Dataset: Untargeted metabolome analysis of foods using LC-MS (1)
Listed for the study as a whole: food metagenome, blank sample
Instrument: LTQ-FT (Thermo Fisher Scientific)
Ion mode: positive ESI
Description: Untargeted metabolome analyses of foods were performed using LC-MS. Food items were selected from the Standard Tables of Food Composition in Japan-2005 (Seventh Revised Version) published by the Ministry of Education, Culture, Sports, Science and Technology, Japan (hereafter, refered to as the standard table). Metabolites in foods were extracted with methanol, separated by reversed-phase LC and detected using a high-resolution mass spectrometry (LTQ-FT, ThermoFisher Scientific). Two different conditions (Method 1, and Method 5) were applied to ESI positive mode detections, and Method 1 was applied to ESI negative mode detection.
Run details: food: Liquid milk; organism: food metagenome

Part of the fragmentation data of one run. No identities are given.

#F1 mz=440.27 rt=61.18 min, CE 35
422.2364:100 419.3237:48 387.4357:45 313.3893:25 353.3569:18 422.9536:17 368.2590:16 315.2974:15 404.8227:14 404.1047:12 381.3183:12 410.9886:12 237.2744:12 333.2422:11 149.0843:10 206.8205:9 413.1078:9 326.9706:7 359.1747:6 215.2206:6 235.2474:5 322.2055:5 385.3334:5 391.3868:5

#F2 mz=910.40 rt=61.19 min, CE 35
888.9828:100 895.4943:44 836.1277:34 825.7040:28 886.0239:24 838.1932:23 883.0909:22 469.1497:21 667.0181:7 598.1397:7 868.0195:7 874.2612:7 547.5352:7 404.7296:5 615.9156:4 681.0736:4 601.7305:3 609.8101:3 871.8958:2

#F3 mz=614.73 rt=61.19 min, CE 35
489.3488:100 510.2001:46 529.2593:45 607.7872:42 568.3998:40 540.1589:34 443.2019:21 387.1262:20 426.0835:18

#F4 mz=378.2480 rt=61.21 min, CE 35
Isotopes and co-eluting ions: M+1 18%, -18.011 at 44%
360.8044:100 329.0660:25 342.7046:25 242.9379:24 287.9148:23 355.9423:18 145.0997:18 288.9207:11 155.1511:10 211.1755:9 112.9111:7 214.9267:7 295.2305:6 153.0753:6 138.9565:6 147.0634:5 164.8892:5 192.9776:4 121.1378:4 205.8525:4 207.9530:4 218.9760:4 302.1826:4 123.0973:3 197.1181:3 347.1260:3 293.3020:3 222.9525:3 128.8766:3 183.1568:3 217.0078:2 188.9633:2 216.2625:2 134.9808:2 244.2222:2 292.3272:2

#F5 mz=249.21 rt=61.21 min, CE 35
172.8842:100 114.8696:27 230.9843:15 100.8843:8 174.8674:5 116.9469:4 148.9668:3 203.0590:3 213.2216:3 140.9378:3 193.2183:2 191.0714:2 138.0913:2 188.9270:1 135.0580:1 94.9043:1 192.0890:1 208.0114:1

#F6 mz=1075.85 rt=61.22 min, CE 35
1044.2065:100 1013.9912:57 754.9748:50 1062.1755:41 730.5393:26 673.1021:21 967.4656:20 1027.7515:18 1056.9806:14 1014.7163:12 1055.5947:12 847.5754:10 1031.3118:7 965.8967:5

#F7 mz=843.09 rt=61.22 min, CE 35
769.5928:100 761.3967:81 595.3392:55 610.2571:42 486.2144:37 666.3736:24 719.6042:23 809.0982:16

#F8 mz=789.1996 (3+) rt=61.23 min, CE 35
1985.0989:100 1930.5917:51 1995.4703:44 1976.2750:27 1935.9012:25 1859.2892:24 1917.0809:24 1973.2787:22 1993.6676:20 1909.3783:17 1955.8171:15 1988.4308:14 1888.8821:14 1974.4709:13 1966.3346:13 1838.2190:13 1926.6598:12 1887.0179:12 1991.8191:11 1999.4431:10 1947.7708:10 1972.3313:9 1998.1459:9 1997.1462:8 1979.5774:7 1977.6447:7 1981.6531:7 755.4688:6 858.0908:6 1911.0038:6 1954.0697:6 1869.7201:5 742.5746:5 1920.9650:5 1971.3807:5 1968.8541:4

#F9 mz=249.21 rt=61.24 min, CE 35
173.0836:100 174.9627:15 190.9069:9 171.2151:3 189.0223:3 213.2205:2 205.0735:1 146.9024:1 124.9767:1

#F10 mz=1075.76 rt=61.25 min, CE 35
1053.0315:100 1060.5999:38 1055.7192:23 863.5659:20 1066.3390:19 805.0850:9 882.4199:9 781.4840:7 928.3475:7 957.5583:6

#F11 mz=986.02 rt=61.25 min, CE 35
944.0768:100 969.3361:78 966.4629:43 783.2504:40 633.0079:29 742.3843:24 769.2805:24 622.5965:22 856.4612:21 946.2523:19 548.4888:18 814.3317:15 864.3263:15 970.2833:13 900.6655:12 535.4054:12 842.5129:12 957.1194:11 954.9309:11 865.2660:11 835.0192:10 582.8491:9 872.7290:8 771.2671:7 743.5193:6 682.7219:5 683.5001:5 508.0630:5 898.4681:5 279.2102:5 469.4983:4 753.6398:4 938.3079:3 444.7981:3

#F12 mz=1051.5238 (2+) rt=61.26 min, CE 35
1934.1962:100 1991.6849:77 1999.6847:51 1953.1135:51 1984.4618:45 1959.0948:39 1767.2620:36 1971.4167:32 1995.8920:29 1960.6838:28 1995.0887:28 1966.7531:25 1996.9084:24 1917.1189:24 1852.3044:23 1956.2389:22 1988.6906:20 1919.8307:18 1970.0131:18 1992.7268:14 1985.8099:14 1091.5533:14 1947.3563:13 1885.5026:13 1978.1488:12 1939.0231:11 1909.2457:11 1907.1541:10 1906.1903:10 1943.5453:10 1989.9930:9 1978.9026:8 1968.6722:7 1802.3253:7 1998.0472:6 1925.7325:6
